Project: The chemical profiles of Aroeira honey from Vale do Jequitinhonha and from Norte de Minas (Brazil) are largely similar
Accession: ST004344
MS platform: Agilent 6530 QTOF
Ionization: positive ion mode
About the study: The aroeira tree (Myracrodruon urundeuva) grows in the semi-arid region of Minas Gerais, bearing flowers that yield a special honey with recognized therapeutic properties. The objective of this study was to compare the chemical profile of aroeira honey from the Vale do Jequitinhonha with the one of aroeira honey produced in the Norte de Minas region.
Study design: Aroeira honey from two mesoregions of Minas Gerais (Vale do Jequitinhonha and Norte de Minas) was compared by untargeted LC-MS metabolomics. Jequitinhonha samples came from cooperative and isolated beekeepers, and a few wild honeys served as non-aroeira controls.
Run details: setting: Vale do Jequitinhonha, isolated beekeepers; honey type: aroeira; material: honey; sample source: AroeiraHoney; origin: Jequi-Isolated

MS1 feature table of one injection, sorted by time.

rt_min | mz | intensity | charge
2.09 | 140.914 | 1.3e3 | -
2.09 | 347.133 | 1.3e3 | -
2.09 | 215.958 | 1.2e3 | -
2.09 | 155.019 | 1.1e3 | -
2.09 | 236.933 | 1.1e3 | -
2.10 | 214.916 | 4.2e3 | -
2.10 | 181.903 | 3.6e3 | -
2.10 | 180.902 | 3.1e3 | -
2.10 | 393.297 | 2.8e3 | 1
2.10 | 168.896 | 2.7e3 | -
2.10 | 174.967 | 2.1e3 | -
2.10 | 154.968 | 1.7e3 | -
2.10 | 213.960 | 1.6e3 | -
2.10 | 124.939 | 1.5e3 | -
2.10 | 441.296 | 1.5e3 | 1
2.10 | 148.955 | 1.4e3 | -
2.10 | 222.941 | 1.4e3 | -
2.10 | 232.946 | 1.3e3 | -
2.10 | 166.895 | 1.2e3 | -
2.10 | 104.941 | 1.2e3 | -
2.10 | 114.968 | 1.1e3 | -
2.11 | 101.977 | 4.4e3 | -
2.11 | 172.873 | 3.0e3 | -
2.11 | 137.963 | 1.3e3 | -
2.11 | 231.036 | 1.1e3 | -
2.12 | 161.980 | 2.6e3 | -
2.12 | 240.943 | 2.6e3 | -
2.12 | 154.907 | 1.6e3 | -
2.12 | 178.882 | 1.3e3 | -
2.12 | 143.000 | 1.2e3 | -
2.13 | 113.964 | 2.1e3 | -
2.14 | 140.960 | 2.1e3 | -
2.14 | 112.955 | 1.5e3 | -
2.15 | 167.033 | 1.9e3 | -
2.15 | 116.931 | 1.4e3 | -
2.15 | 250.088 | 1.3e3 | -
2.16 | 138.964 | 3.5e3 | -
2.16 | 274.139 | 1.4e3 | -
2.16 | 419.314 | 1.1e3 | -
2.17 | 134.892 | 1.4e3 | -
2.17 | 122.053 | 1.3e3 | -
2.18 | 118.087 | 2.2e3 | -
2.18 | 127.039 | 1.7e3 | -
2.18 | 381.145 | 2.7e3 | -
2.19 | 122.097 | 3.4e3 | -
2.19 | 109.943 | 2.0e3 | -
2.19 | 104.008 | 1.6e3 | -
2.19 | 124.040 | 1.1e3 | -
2.19 | 106.972 | 1.1e3 | -
2.20 | 329.173 | 1.6e3 | -
2.20 | 297.240 | 1.5e3 | -
2.20 | 125.927 | 1.2e3 | -
2.21 | 130.008 | 2.3e3 | -
2.21 | 565.344 | 1.1e3 | -
2.22 | 431.242 | 2.0e3 | -
2.22 | 196.878 | 1.1e3 | -
2.23 | 510.782 | 1.9e3 | -
2.23 | 258.899 | 1.8e3 | -
2.23 | 426.821 | 1.7e3 | -
2.24 | 124.923 | 4.7e3 | -
2.24 | 292.845 | 4.3e3 | -
2.24 | 336.843 | 3.6e3 | -
2.24 | 212.851 | 3.5e3 | -
2.24 | 208.884 | 3.4e3 | -
2.24 | 282.818 | 3.3e3 | -
2.24 | 276.872 | 3.1e3 | -
2.24 | 266.842 | 3.0e3 | -
2.24 | 190.912 | 2.5e3 | -
2.24 | 458.769 | 1.8e3 | -
2.24 | 320.867 | 1.8e3 | -
2.24 | 338.846 | 1.4e3 | -
2.24 | 542.732 | 1.3e3 | -
2.24 | 116.891 | 1.2e3 | -
2.24 | 326.815 | 1.2e3 | -
2.24 | 369.278 | 1.2e3 | -
2.25 | 272.788 | 1.1e3 | -
2.26 | 214.850 | 1.1e3 | -
2.27 | 409.272 | 3.3e3 | -
2.27 | 457.272 | 2.6e3 | 1
2.29 | 202.069 | 2.7e3 | -
2.29 | 262.069 | 1.4e3 | -
2.29 | 246.094 | 3.3e3 | -
2.29 | 288.109 | 3.3e3 | 1
2.29 | 164.091 | 1.7e3 | -
2.30 | 176.092 | 4.6e3 | -
2.30 | 156.076 | 3.2e3 | -
2.30 | 256.128 | 2.7e3 | 1
2.30 | 480.182 | 2.4e3 | -
2.30 | 236.113 | 2.3e3 | -
2.30 | 393.297 | 1.5e3 | -
2.31 | 116.976 | 5.0e3 | -
2.31 | 256.131 | 2.6e3 | 1
2.31 | 128.951 | 2.2e3 | -
2.31 | 391.285 | 1.7e3 | -
2.31 | 140.955 | 1.5e3 | -
2.31 | 290.125 | 1.4e3 | -
2.31 | 164.093 | 1.3e3 | -
2.32 | 312.130 | 3.5e3 | -
2.32 | 413.266 | 3.3e3 | 1
2.32 | 131.930 | 2.8e3 | -
2.32 | 294.118 | 2.5e3 | -
2.32 | 170.082 | 2.3e3 | -
2.32 | 120.953 | 2.2e3 | -
2.32 | 110.009 | 1.7e3 | -
2.32 | 276.108 | 1.3e3 | -
2.32 | 158.082 | 1.2e3 | -
2.32 | 152.903 | 1.1e3 | -
2.32 | 368.154 | 1.1e3 | -
2.33 | 118.919 | 3.0e3 | -
2.33 | 122.060 | 1.6e3 | -
2.33 | 230.103 | 1.4e3 | -
2.33 | 386.168 | 1.2e3 | -
2.33 | 133.927 | 1.2e3 | -
2.34 | 121.051 | 4.7e3 | -
2.34 | 146.081 | 4.3e3 | -
2.34 | 138.963 | 2.3e3 | -
2.34 | 152.071 | 1.8e3 | -
2.34 | 148.096 | 1.6e3 | -
2.34 | 134.892 | 1.1e3 | -
2.34 | 136.931 | 3.3e3 | -
2.34 | 166.957 | 1.5e3 | -
2.34 | 100.957 | 1.4e3 | -
2.36 | 113.964 | 2.0e3 | -
2.36 | 249.047 | 1.5e3 | -
2.36 | 301.014 | 1.4e3 | -
2.36 | 137.965 | 1.3e3 | -
2.36 | 279.160 | 1.2e3 | -
2.37 | 265.143 | 2.9e3 | -
2.37 | 316.996 | 2.7e3 | -
2.37 | 247.130 | 2.4e3 | -
2.37 | 229.117 | 1.4e3 | -
2.37 | 120.101 | 1.3e3 | -
2.37 | 404.096 | 1.3e3 | -
2.37 | 189.016 | 1.2e3 | -
2.38 | 232.127 | 4.0e3 | -
2.38 | 348.129 | 3.6e3 | -
2.38 | 497.057 | 3.5e3 | -
2.38 | 314.135 | 3.0e3 | -
2.38 | 279.038 | 2.7e3 | -
2.38 | 198.123 | 2.6e3 | -
2.38 | 437.053 | 2.4e3 | -
2.38 | 218.103 | 2.4e3 | -
2.38 | 144.981 | 2.3e3 | -
2.38 | 118.086 | 2.2e3 | -
2.38 | 169.008 | 2.0e3 | -
2.38 | 453.030 | 1.9e3 | -
2.38 | 239.016 | 1.7e3 | -
2.38 | 254.996 | 1.7e3 | -
2.38 | 130.992 | 1.4e3 | -
2.38 | 124.085 | 1.4e3 | -
2.38 | 338.145 | 1.3e3 | -
2.38 | 279.129 | 1.3e3 | -
2.38 | 212.924 | 1.2e3 | -
2.38 | 442.191 | 1.2e3 | -
2.39 | 272.965 | 4.3e3 | -
2.39 | 428.178 | 4.1e3 | -
2.39 | 265.051 | 3.9e3 | -
2.39 | 252.141 | 3.6e3 | -
2.39 | 437.056 | 3.3e3 | -
2.39 | 412.180 | 2.4e3 | -
2.39 | 414.160 | 2.4e3 | -
2.39 | 330.117 | 2.3e3 | -
2.39 | 190.103 | 2.2e3 | -
2.39 | 174.077 | 2.1e3 | -
2.39 | 471.182 | 2.0e3 | -
2.39 | 152.023 | 1.9e3 | -
2.39 | 126.968 | 1.8e3 | -
2.39 | 205.030 | 1.8e3 | -
2.39 | 274.091 | 1.8e3 | -
2.39 | 170.082 | 1.7e3 | -
2.39 | 111.055 | 1.7e3 | -
2.39 | 277.049 | 1.6e3 | -
2.39 | 363.174 | 1.6e3 | -
2.39 | 398.168 | 1.6e3 | -
2.39 | 426.160 | 1.6e3 | -
2.39 | 388.120 | 1.5e3 | -
2.39 | 458.187 | 1.4e3 | -
2.39 | 488.195 | 1.4e3 | -
2.39 | 140.964 | 1.3e3 | -
2.39 | 264.144 | 1.1e3 | -
2.40 | 494.198 | 5.3e3 | 1
2.40 | 170.033 | 5.0e3 | -
2.40 | 295.011 | 5.0e3 | -
2.40 | 234.991 | 4.4e3 | -
2.40 | 187.019 | 4.4e3 | -
2.40 | 325.071 | 4.2e3 | -
2.40 | 307.061 | 4.0e3 | -
2.40 | 216.980 | 3.9e3 | -
2.40 | 126.948 | 3.8e3 | -
2.40 | 162.076 | 3.7e3 | -
2.40 | 220.117 | 3.1e3 | -
2.40 | 198.969 | 2.9e3 | -
2.40 | 202.108 | 2.9e3 | -
2.40 | 241.082 | 2.7e3 | -
2.40 | 229.029 | 2.7e3 | -
2.40 | 319.131 | 2.2e3 | -
2.40 | 114.056 | 2.1e3 | -
2.40 | 307.010 | 2.0e3 | -
2.40 | 172.974 | 1.9e3 | -
2.40 | 174.075 | 1.8e3 | -
